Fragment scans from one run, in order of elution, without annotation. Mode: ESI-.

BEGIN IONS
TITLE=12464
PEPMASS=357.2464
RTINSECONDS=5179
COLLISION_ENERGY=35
339.3890 999
323.3107 122
341.4205 99
299.3224 80
215.1126 72
255.2345 69
313.3658 62
229.0023 56
285.3448 51
257.2973 47
297.2726 43
271.3020 43
243.2328 41
311.2487 36
171.1530 31
329.2179 29
201.1640 23
314.3434 22
END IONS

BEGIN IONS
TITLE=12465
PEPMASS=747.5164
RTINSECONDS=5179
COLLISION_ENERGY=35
281.2981 999
255.2519 709
729.1093 239
509.3448 110
703.5638 109
648.1295 96
722.8152 95
383.1812 86
313.3245 82
605.3824 73
417.3454 72
285.1289 64
681.5087 62
491.4439 62
311.1630 56
632.4453 53
701.8145 51
711.7360 47
END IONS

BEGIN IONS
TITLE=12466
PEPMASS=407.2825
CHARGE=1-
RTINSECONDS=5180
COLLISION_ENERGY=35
389.3799 999
343.4166 54
311.0657 17
361.0472 14
325.3850 12
329.4104 11
363.0114 10
END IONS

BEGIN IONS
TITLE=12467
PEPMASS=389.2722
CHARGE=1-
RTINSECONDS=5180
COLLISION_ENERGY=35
371.3344 999
372.3630 116
373.4094 96
343.2564 52
345.0511 45
357.4334 31
135.0115 13
END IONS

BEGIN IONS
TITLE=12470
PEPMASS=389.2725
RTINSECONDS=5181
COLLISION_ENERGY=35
371.3159 999
372.4318 154
373.3729 139
343.3878 87
374.2940 24
243.2037 22
345.3292 17
301.0309 14
339.2698 11
357.2867 10
335.1129 10
329.3533 10
END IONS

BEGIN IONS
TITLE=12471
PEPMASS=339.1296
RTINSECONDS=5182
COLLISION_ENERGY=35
207.0770 999
321.2943 824
295.2740 293
323.2510 154
160.9422 135
271.3074 66
182.9993 63
285.1586 55
311.3688 54
320.1582 41
184.0014 38
294.3385 35
267.2723 32
199.0612 24
296.0546 23
254.9366 20
292.9218 20
98.9641 20
END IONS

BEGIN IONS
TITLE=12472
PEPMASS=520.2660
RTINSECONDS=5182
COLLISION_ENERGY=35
433.2988 999
501.4513 575
502.5274 370
484.0193 158
482.2079 104
474.3829 77
504.2778 70
153.0062 66
475.7023 48
492.5745 47
391.2303 40
504.8870 39
386.2195 37
402.1120 35
484.8376 33
282.3064 32
350.3546 31
476.4328 30
END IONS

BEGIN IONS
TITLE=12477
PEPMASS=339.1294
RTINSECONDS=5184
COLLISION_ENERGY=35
321.2542 999
207.0346 783
323.2888 232
295.3154 160
183.0701 134
285.1818 90
311.3193 72
199.0102 57
267.0753 49
161.0237 44
125.0654 35
271.2581 34
297.0912 27
292.7634 26
294.1329 26
251.1731 22
277.3173 22
131.0390 17
END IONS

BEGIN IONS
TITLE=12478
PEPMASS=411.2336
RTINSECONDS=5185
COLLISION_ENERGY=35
339.3294 999
367.3271 451
395.2223 437
357.4087 415
396.4193 400
392.7480 364
393.4770 315
349.0185 221
381.1387 183
353.3267 180
377.0588 158
388.1949 132
375.3938 122
264.1220 117
351.4235 105
368.0437 100
333.2073 93
366.3987 84
END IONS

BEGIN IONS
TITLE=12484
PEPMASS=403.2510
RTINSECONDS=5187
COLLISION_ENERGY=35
371.3442 999
385.2650 545
357.1930 368
339.3175 347
288.3250 271
387.4025 247
359.4193 83
315.1542 55
319.9402 54
388.2108 42
154.9384 42
345.3651 35
243.2763 34
343.7408 32
153.0579 28
354.9870 27
367.0121 27
384.0547 27
END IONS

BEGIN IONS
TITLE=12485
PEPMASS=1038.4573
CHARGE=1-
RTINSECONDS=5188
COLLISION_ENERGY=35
780.4868 999
538.1414 932
932.2588 678
736.7732 650
796.4083 643
1020.3871 569
734.2632 546
995.2136 533
751.6924 450
375.0715 400
850.5447 378
909.5652 354
486.3989 352
1000.7338 327
408.2115 292
844.4415 275
636.4573 274
452.3685 249
END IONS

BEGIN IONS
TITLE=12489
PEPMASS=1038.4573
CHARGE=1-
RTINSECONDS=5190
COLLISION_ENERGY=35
780.2979 999
538.3512 635
1020.4031 555
994.5892 552
504.4025 293
796.4266 233
727.2008 221
520.2797 184
752.5604 172
736.4815 165
625.0992 116
1015.9353 94
473.4704 92
746.2991 92
778.5604 84
875.2150 82
700.4312 80
1019.0717 79
END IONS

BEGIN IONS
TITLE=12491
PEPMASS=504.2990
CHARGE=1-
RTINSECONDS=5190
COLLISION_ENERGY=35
458.3101 999
391.2522 243
487.1522 169
435.9399 168
460.0514 159
486.2244 149
378.2737 120
489.3857 110
472.1232 106
242.0519 95
461.0829 95
420.1899 93
482.3571 92
463.3921 89
374.3425 86
384.4655 80
355.1491 76
449.3943 71
END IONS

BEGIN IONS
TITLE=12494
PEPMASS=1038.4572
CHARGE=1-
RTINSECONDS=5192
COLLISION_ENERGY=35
538.2832 999
780.2386 883
752.3082 504
796.1615 316
778.3278 310
994.4365 240
356.9966 231
520.0726 211
842.5327 206
1020.2400 181
486.3279 148
728.2472 144
736.5644 136
1004.2834 123
977.7889 118
744.2085 111
991.4180 98
713.9601 98
END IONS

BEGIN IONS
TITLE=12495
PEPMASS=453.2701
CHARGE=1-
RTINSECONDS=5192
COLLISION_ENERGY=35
407.3879 999
435.0851 64
255.2637 31
175.0394 29
END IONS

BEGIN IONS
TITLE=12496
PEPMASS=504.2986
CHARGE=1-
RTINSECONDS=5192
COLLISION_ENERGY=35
458.1482 999
279.2629 718
460.0439 221
391.2626 166
471.2848 165
482.1533 143
460.9952 136
475.3288 131
486.4028 118
449.1288 94
179.1893 90
485.3922 89
442.0965 87
429.7641 80
462.9398 64
470.0347 58
472.1063 57
432.3333 53
END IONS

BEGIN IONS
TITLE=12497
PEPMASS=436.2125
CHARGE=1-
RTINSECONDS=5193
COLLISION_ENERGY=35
392.3063 999
286.3364 969
272.2372 329
298.2805 116
417.4496 85
254.2211 81
285.2560 80
271.1841 79
284.2424 61
159.9564 61
240.1719 55
163.1324 48
330.3137 38
374.2954 24
309.2734 23
267.0275 20
214.1404 20
421.2006 19
END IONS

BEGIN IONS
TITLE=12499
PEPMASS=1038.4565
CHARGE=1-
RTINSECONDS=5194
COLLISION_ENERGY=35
780.3822 999
538.1666 740
796.4169 639
797.4404 621
781.3022 536
539.2244 500
1021.4956 242
504.3340 221
925.3601 167
520.4193 160
735.5026 150
974.9988 147
718.3124 146
767.3235 144
392.2169 129
706.5452 116
486.1221 105
992.4873 90
END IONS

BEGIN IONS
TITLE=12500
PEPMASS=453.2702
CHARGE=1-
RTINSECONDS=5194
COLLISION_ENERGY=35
407.3258 999
435.2394 46
255.3009 22
409.3165 20
175.0338 17
271.3053 13
END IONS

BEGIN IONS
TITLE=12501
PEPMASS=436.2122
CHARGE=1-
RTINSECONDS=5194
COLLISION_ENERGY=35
286.2507 999
392.3677 710
272.2277 270
298.2282 155
285.2679 116
240.2363 100
271.1916 76
391.6896 69
160.0281 60
284.2484 59
254.3040 45
418.4460 37
417.3992 32
309.3318 31
186.1190 26
202.1928 24
267.2084 22
268.3307 21
END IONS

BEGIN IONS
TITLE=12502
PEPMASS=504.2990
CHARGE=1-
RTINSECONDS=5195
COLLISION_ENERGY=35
279.3070 999
458.1791 842
486.2443 298
459.7674 184
442.4070 158
429.9606 141
485.2993 134
371.1978 112
422.0736 72
441.3912 69
415.4192 67
475.2320 55
426.3839 55
383.0120 53
282.0793 53
293.2195 50
372.8480 49
391.2592 47
END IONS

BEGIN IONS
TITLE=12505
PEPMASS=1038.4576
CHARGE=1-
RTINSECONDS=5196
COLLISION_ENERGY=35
780.3102 999
538.1384 733
781.3586 382
796.2885 346
520.2677 324
995.4626 266
504.3046 230
736.3539 227
797.4154 211
539.2264 126
746.3459 89
994.5916 87
1021.3748 79
486.2383 75
703.3575 72
778.3047 70
1020.3492 67
752.5393 50
END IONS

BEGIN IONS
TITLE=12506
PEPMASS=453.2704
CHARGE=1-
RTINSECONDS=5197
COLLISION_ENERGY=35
407.3469 999
435.1839 69
255.3151 42
409.2495 19
175.0299 13
END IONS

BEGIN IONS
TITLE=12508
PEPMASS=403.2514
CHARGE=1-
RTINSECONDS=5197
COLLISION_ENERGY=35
385.3912 999
371.2671 782
357.1649 543
339.2870 502
359.2006 222
387.4764 176
288.2795 91
328.3352 81
160.9240 66
369.4212 64
383.9338 64
341.3170 62
219.1705 56
373.2942 55
361.1329 55
152.9006 55
354.2497 52
275.0555 51
END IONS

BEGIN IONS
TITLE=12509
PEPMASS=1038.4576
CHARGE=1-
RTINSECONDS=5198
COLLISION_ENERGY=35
781.2218 999
540.0535 932
782.3557 815
737.3786 645
541.2250 468
538.3151 452
995.7167 441
780.3912 391
649.9961 379
539.3264 368
521.9405 347
796.8760 334
738.6816 327
918.6082 304
798.4081 278
996.5006 275
720.4388 265
520.4333 262
END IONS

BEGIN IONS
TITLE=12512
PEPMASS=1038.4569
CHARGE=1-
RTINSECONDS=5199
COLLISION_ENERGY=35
538.2621 999
780.3820 902
797.4015 650
781.4562 640
796.3334 355
539.1869 324
504.3195 220
994.9309 190
995.7568 189
779.3279 187
737.4453 170
1021.6741 162
409.2236 152
744.5580 151
486.3851 139
956.5775 120
763.4474 119
505.3297 119
END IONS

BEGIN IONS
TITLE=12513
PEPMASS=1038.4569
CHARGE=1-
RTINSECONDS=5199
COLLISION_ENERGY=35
781.5481 999
538.3058 977
797.4106 629
521.2195 491
780.4109 457
782.4372 441
737.3994 429
539.2764 409
996.7405 397
754.3890 363
995.9186 320
540.2642 316
520.3292 249
1021.9817 229
435.4112 228
738.4885 225
504.3728 224
745.9956 224
END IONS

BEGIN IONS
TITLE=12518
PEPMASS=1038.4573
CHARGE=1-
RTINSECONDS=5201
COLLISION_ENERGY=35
781.3751 999
782.4253 910
539.2531 637
797.3721 586
538.3481 520
520.1611 379
1022.7424 305
780.0493 263
796.3667 217
996.7120 198
540.2212 182
858.4719 173
761.6337 170
995.4047 167
737.4437 159
754.5393 153
759.5318 142
778.9608 140
END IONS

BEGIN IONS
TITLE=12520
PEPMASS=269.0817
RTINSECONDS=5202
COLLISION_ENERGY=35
254.0941 999
214.0853 650
251.2860 613
225.1903 377
201.0823 373
253.2576 136
241.0820 111
223.1809 89
265.0643 77
226.1069 72
210.0909 47
197.1160 46
255.1230 45
149.0471 43
196.2514 42
227.1719 41
239.1200 41
215.0281 35
END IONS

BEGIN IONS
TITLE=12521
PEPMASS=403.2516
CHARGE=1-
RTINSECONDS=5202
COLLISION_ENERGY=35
385.2978 999
357.1279 591
339.2101 265
371.2867 220
387.4266 220
359.3329 201
386.2956 58
135.0236 43
304.2720 39
288.2142 38
331.2696 38
149.1635 35
333.3708 34
276.0986 31
369.3154 29
316.1122 28
347.0634 28
315.1957 26
END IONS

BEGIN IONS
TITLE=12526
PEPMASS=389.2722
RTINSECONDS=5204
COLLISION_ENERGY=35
371.2903 999
372.3365 227
373.3107 184
355.2581 23
345.2487 20
374.4428 17
363.7689 16
343.1988 16
275.2547 15
305.2631 14
301.1762 11
END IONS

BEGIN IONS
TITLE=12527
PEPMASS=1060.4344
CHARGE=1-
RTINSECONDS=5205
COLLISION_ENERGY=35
560.3374 999
728.5210 526
818.4526 410
802.3479 373
1042.3639 366
969.3960 332
729.6506 324
827.8962 322
731.4099 291
879.5818 280
1016.7401 231
868.9435 201
878.5396 192
1000.5803 185
663.8466 183
610.3430 164
964.7190 161
910.7382 160
END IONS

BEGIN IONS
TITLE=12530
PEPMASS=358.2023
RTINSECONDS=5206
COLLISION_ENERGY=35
314.2260 999
339.2599 305
340.2791 102
282.2652 58
323.2936 49
341.3422 43
271.1694 39
299.2289 28
215.2109 26
285.3392 21
229.1744 19
315.2715 19
257.1385 19
185.1482 16
201.1349 15
324.3915 14
342.2983 14
187.1392 12
END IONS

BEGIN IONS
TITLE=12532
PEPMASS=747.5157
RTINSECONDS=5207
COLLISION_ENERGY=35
281.2762 999
255.2299 786
417.3449 297
700.9999 235
509.4487 193
491.2614 141
729.3605 137
465.4509 133
703.5258 116
483.4722 47
689.3010 46
683.4959 42
715.2330 41
664.8848 38
503.4054 37
492.0776 32
303.3593 31
690.3641 31
END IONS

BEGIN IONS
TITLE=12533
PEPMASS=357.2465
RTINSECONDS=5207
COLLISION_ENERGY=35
339.2907 999
323.3809 124
341.4038 116
285.3018 79
313.2672 76
299.1842 73
271.2714 53
243.2693 52
229.1733 45
257.2380 45
215.1772 43
329.2399 35
217.1546 25
245.2623 21
269.3193 21
185.0770 20
187.1108 19
311.3634 19
END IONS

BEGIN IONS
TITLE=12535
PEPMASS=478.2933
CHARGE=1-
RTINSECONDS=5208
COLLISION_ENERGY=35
281.3094 999
282.3054 199
196.1662 17
214.1026 12
END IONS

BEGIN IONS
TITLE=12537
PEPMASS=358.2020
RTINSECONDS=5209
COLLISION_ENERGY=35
314.3497 999
339.2800 236
340.3019 86
282.3287 65
299.2098 48
285.1945 31
323.3263 29
341.2784 25
342.3646 16
201.0762 14
187.1503 13
257.2249 13
215.2015 13
324.2807 12
297.3422 11
229.2536 11
272.3104 10
END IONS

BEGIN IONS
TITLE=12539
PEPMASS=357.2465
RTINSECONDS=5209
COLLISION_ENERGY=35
339.2612 999
323.2754 101
341.3601 95
299.3340 88
313.2231 85
285.3256 72
229.1852 54
185.1570 50
201.1967 50
243.2878 44
257.2185 42
215.2685 35
255.2689 35
271.1463 34
283.2625 27
321.3267 27
311.1448 24
171.0128 24
END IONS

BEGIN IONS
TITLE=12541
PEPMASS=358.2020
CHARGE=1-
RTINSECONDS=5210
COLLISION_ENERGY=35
314.2052 999
339.2585 180
340.2944 81
282.3066 58
299.2952 29
341.3545 24
323.2004 20
229.2195 14
297.3618 13
201.1614 13
215.1982 12
187.0643 11
315.2743 10
255.2028 10
END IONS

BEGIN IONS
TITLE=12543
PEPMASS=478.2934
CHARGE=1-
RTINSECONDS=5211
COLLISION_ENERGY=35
281.3048 999
282.3104 204
196.0688 15
214.0942 11
END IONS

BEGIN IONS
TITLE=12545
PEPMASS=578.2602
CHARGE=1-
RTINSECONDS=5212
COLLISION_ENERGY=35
560.4604 999
518.2372 845
532.4590 646
534.4283 578
561.3817 504
424.2723 379
537.4557 376
409.2489 351
563.3970 347
516.8321 328
546.4749 238
510.4725 190
399.3833 177
536.6058 171
268.0237 165
325.9468 163
338.3214 155
448.7596 152
END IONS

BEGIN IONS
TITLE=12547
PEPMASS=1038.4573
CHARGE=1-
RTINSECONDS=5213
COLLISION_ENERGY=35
780.2678 999
538.2529 943
796.4384 555
736.4102 487
778.1234 363
994.3994 272
752.1667 204
504.3299 154
520.2965 142
762.5082 98
486.2374 95
702.3173 84
1020.6016 81
728.4324 81
976.7056 72
1019.8729 69
969.0372 56
884.5751 49
END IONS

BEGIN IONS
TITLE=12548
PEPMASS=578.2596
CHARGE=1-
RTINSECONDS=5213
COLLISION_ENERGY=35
560.1301 999
534.3560 719
535.6138 658
355.1683 551
531.8999 550
381.2913 461
357.2621 415
559.0120 357
561.2516 279
278.1647 269
344.3738 253
507.3555 247
522.3147 235
255.2937 229
301.9530 213
545.8942 209
506.3907 204
542.3177 196
END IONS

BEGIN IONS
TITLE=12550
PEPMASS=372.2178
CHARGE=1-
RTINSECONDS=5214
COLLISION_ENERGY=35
328.2316 999
296.2940 286
313.2460 58
354.3112 33
353.2610 16
355.2161 10
END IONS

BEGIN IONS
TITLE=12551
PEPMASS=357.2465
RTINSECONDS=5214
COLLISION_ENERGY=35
339.2453 999
313.2768 171
341.3120 129
323.2024 126
285.2909 88
271.3197 73
299.2481 68
201.1357 57
257.2672 55
243.2357 54
215.2212 46
185.1036 46
329.2894 41
273.1723 39
311.1443 38
315.3092 37
297.2921 36
171.0762 35
END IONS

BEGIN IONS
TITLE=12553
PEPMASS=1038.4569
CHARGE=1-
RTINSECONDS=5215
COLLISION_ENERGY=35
780.4149 999
796.4484 567
538.3022 527
736.3254 366
994.4176 299
1020.3894 244
504.2802 220
778.2981 197
1004.5659 136
702.3973 128
762.3080 115
520.2644 105
684.3912 68
744.8844 65
486.2527 60
512.7664 50
969.2151 50
653.4639 42
END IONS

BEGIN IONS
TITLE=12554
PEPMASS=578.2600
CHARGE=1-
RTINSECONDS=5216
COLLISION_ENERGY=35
534.0592 999
561.4468 931
535.3905 689
518.3219 586
559.4470 530
542.2540 510
546.0972 416
532.4180 381
248.1883 342
360.0077 329
560.4995 321
563.5471 305
460.4989 284
338.2593 261
489.8733 235
550.4958 228
543.2390 224
463.3375 215
END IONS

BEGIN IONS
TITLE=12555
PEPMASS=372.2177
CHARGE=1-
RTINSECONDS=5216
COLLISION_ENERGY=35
328.2777 999
296.2991 279
313.3762 71
354.3463 18
353.3680 17
END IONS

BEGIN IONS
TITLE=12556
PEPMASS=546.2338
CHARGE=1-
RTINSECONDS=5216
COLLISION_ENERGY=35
478.3922 999
355.2621 466
510.2935 423
417.1959 420
339.2088 386
374.1796 366
527.5933 325
500.3605 282
528.5611 280
502.2306 247
489.1807 206
414.3687 189
279.7368 181
327.3532 175
366.4434 158
517.4108 156
501.2548 140
504.0872 131
END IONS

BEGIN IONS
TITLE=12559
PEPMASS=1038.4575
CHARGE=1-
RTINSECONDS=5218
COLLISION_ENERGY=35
780.3643 999
538.2057 637
736.5491 601
796.1609 303
994.5059 221
1020.1730 221
718.5714 129
504.3731 112
486.1784 105
520.2481 89
752.5086 79
778.2904 65
1021.1069 64
1004.4869 60
744.2174 59
762.2240 56
976.7817 56
749.3286 50
END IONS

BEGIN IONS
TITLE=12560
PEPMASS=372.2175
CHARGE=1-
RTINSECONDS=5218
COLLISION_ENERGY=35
328.2682 999
296.2319 300
313.2661 58
353.3694 17
END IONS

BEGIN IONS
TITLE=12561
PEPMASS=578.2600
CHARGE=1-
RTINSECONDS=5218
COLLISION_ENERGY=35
535.5648 999
561.1718 879
339.2457 347
561.8430 284
519.5555 279
499.5002 270
286.7460 220
518.3788 220
347.3911 219
534.6511 213
523.9161 193
256.2632 184
474.6663 183
390.7426 179
487.3505 169
520.4346 167
467.3881 151
533.2629 142
END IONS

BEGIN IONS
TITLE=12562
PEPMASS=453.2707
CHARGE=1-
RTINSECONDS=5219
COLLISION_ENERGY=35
407.4291 999
175.0222 111
435.1702 61
355.3012 44
339.2184 26
399.0728 24
255.2805 14
271.2866 11
END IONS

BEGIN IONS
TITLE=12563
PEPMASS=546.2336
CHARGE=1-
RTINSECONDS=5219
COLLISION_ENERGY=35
502.2557 999
478.4755 881
372.3926 544
339.2191 537
528.5047 457
355.3842 421
175.0056 340
305.0465 190
518.4782 182
527.4501 178
510.4403 164
371.3163 130
439.3525 114
357.4332 109
440.4109 109
388.1500 108
329.0244 105
381.2784 89
END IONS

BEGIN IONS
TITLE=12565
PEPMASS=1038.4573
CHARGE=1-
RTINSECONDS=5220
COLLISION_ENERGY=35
781.2349 999
780.1571 664
995.5724 556
538.3503 468
796.5934 405
736.4719 321
1021.6135 315
703.3564 291
797.3394 210
737.3785 194
487.2180 166
719.5472 127
779.0502 127
942.3971 110
778.4442 106
738.0357 106
539.1329 97
1020.9679 96
END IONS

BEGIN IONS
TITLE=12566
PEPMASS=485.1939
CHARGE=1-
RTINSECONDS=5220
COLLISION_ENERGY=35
175.0251 999
355.3292 711
339.2833 628
399.1511 620
417.1792 503
313.3217 186
369.2762 154
469.4651 152
454.4413 142
373.2267 138
357.2538 123
337.3195 116
381.1077 95
311.3615 84
283.2889 82
299.1666 76
273.2498 73
439.1573 70
END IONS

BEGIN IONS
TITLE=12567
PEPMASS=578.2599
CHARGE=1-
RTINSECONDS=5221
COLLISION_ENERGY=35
535.3614 999
561.2988 921
518.4559 840
285.3220 503
533.1260 501
563.8250 411
433.1707 381
464.3327 341
454.2715 311
324.9989 293
475.8488 284
339.1454 244
496.3836 215
516.8126 206
534.2758 202
407.0375 188
519.3019 183
493.2368 171
END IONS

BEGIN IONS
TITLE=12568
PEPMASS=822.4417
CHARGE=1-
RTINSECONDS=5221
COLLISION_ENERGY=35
804.9200 999
667.6499 550
789.5435 549
743.2388 478
695.1579 437
478.1432 394
554.5681 333
515.5209 322
549.3546 306
576.0958 286
742.4009 283
387.4369 280
604.4965 274
595.6210 273
760.5858 255
630.7726 242
781.0947 238
556.9512 236
END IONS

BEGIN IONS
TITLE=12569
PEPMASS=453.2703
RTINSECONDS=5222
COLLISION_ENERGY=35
407.3477 999
175.0258 151
355.2425 60
435.0288 56
399.1402 28
339.1679 21
313.3865 16
417.3876 11
END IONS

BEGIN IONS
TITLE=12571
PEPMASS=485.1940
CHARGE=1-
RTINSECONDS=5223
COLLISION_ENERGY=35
175.0041 999
355.2304 715
339.3113 582
417.1740 540
398.9963 493
313.3035 322
357.3629 196
273.3341 181
469.3388 171
369.2889 141
311.3406 125
283.2001 106
285.2386 89
329.3012 87
373.2508 86
381.3018 84
337.2971 75
209.0652 70
END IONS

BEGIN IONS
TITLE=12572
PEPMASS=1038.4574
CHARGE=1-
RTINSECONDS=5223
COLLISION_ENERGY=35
780.3109 999
538.3004 558
796.3608 497
995.4719 461
1021.2610 378
737.3858 366
797.4276 330
781.2589 301
519.9559 300
703.4682 275
736.3500 238
763.4069 193
960.3489 190
567.3660 179
1020.5941 173
762.2955 171
943.3690 139
542.5851 137
END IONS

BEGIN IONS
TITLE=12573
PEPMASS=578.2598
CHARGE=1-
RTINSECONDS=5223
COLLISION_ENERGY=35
561.3702 999
547.3361 526
537.1599 511
533.0759 407
535.3604 341
468.3826 339
424.3173 309
518.3696 251
361.2561 232
356.1895 225
433.0585 206
421.0446 204
519.1583 202
552.3391 191
532.3008 186
263.1618 173
523.3215 169
417.9479 166
END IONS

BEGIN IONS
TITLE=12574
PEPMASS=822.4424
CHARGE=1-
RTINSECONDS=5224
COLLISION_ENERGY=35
760.1786 999
804.1014 777
786.5491 559
549.6960 542
762.5027 521
744.4865 432
785.6421 422
689.0006 302
669.8978 293
750.4280 284
708.3057 282
540.6692 279
723.8795 249
456.0645 245
778.5646 227
522.1453 223
775.7589 212
426.2932 209
END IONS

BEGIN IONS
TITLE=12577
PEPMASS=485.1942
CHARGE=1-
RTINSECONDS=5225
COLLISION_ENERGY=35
174.9691 999
355.2494 755
339.2178 655
399.2178 600
417.0755 487
313.2794 370
369.3180 171
381.3151 158
311.3243 139
357.2118 139
329.3388 113
283.3100 97
273.3038 95
337.3323 85
373.3696 76
469.4075 60
269.1977 53
209.0364 53
END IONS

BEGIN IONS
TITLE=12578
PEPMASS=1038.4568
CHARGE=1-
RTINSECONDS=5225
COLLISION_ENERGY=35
538.3811 999
736.4006 796
994.9412 759
780.3033 640
797.4646 566
485.8823 496
796.2568 295
737.4603 291
744.9846 265
539.3224 260
747.2147 237
829.4863 224
1021.3942 205
779.2043 204
521.2787 203
781.3468 195
761.4397 187
438.3447 165
END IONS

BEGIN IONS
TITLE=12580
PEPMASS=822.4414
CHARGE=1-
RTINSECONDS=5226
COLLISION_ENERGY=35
778.1183 999
786.4734 402
807.2933 340
629.7890 285
803.7220 250
582.4056 235
600.3428 226
754.8314 210
744.3678 182
770.2052 157
594.4979 149
628.3415 123
477.2458 120
645.3879 112
753.7792 110
710.6144 110
341.4143 110
782.9777 106
END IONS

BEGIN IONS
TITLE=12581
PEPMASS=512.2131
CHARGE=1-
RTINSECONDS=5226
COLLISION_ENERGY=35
452.1132 999
494.8165 849
449.9754 682
436.1129 637
416.2317 524
438.3514 451
407.1603 423
485.3630 408
451.2699 386
467.3024 356
466.1644 346
494.0620 250
328.1255 240
283.2236 188
440.2994 172
390.4822 168
467.9706 165
301.0729 148
END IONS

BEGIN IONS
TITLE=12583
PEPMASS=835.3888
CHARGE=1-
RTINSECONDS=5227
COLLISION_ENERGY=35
776.0386 999
375.3033 838
592.9525 819
816.7203 818
717.3121 692
797.6472 618
558.6093 559
774.8652 542
645.4440 519
480.3541 486
339.2846 486
655.1877 474
767.1561 459
699.3110 430
767.8028 424
590.5009 403
817.8574 392
791.7479 386
END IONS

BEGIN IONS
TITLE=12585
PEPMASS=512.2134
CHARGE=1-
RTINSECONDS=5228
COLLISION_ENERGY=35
494.5980 999
452.0077 811
360.3796 606
474.2333 484
468.5051 463
467.8712 431
384.0059 357
424.2214 332
479.4308 294
425.4039 257
466.4722 231
327.2814 230
414.2138 195
496.4579 191
315.0594 189
432.9177 183
376.2444 179
299.1139 174
END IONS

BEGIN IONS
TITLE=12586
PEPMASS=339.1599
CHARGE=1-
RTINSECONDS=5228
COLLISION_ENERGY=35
295.2166 999
311.3005 269
267.2502 163
207.0705 65
321.3173 53
209.0718 16
196.2189 13
253.0378 13
182.1542 13
224.2100 12
239.0690 11
293.2798 11
END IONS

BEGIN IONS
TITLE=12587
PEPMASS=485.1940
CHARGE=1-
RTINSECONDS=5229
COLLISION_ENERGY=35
174.9809 999
339.2349 632
355.2528 611
399.0746 480
313.2488 305
417.1098 299
311.3783 170
357.3430 168
356.3232 167
369.3029 149
400.1312 113
341.2010 110
417.8553 107
401.0486 104
329.4106 97
273.2503 95
209.0358 88
331.3408 87
END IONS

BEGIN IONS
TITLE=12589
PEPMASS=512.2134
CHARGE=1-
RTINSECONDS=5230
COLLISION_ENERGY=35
493.6528 999
423.4166 884
452.0196 686
494.9781 636
209.8275 615
468.4451 526
482.0751 464
245.1480 341
496.6603 330
467.4671 313
372.7536 299
396.3819 258
358.0893 255
392.0859 226
400.4899 205
469.1435 189
492.0366 170
489.3032 161
END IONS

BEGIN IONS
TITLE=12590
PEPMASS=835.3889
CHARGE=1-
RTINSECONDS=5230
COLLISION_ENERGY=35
711.8951 999
775.5255 851
774.6786 730
491.4148 677
690.5685 646
797.6329 640
381.3892 598
791.3658 566
465.4115 555
817.5135 511
553.2778 461
517.9692 441
485.3323 416
773.5937 392
719.3590 389
670.3332 379
790.5530 360
661.4644 338
END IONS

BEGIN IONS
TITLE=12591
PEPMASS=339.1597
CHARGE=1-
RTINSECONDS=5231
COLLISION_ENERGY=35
295.2136 999
311.2126 261
267.2032 229
207.0871 66
321.3645 50
253.2413 21
182.1007 16
224.1575 16
196.2047 14
323.0475 13
283.2534 12
209.1285 11
END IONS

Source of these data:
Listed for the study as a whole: Petroselinum crispum, blank sample
Instrument: LTQ-FT (Thermo Fisher Scientific)
Run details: organism: Petroselinum crispum; treatment: cultivation shelf grown; cultivar: Paramount; tissue: root
Study: LC-MS analysis of parsley
Accession: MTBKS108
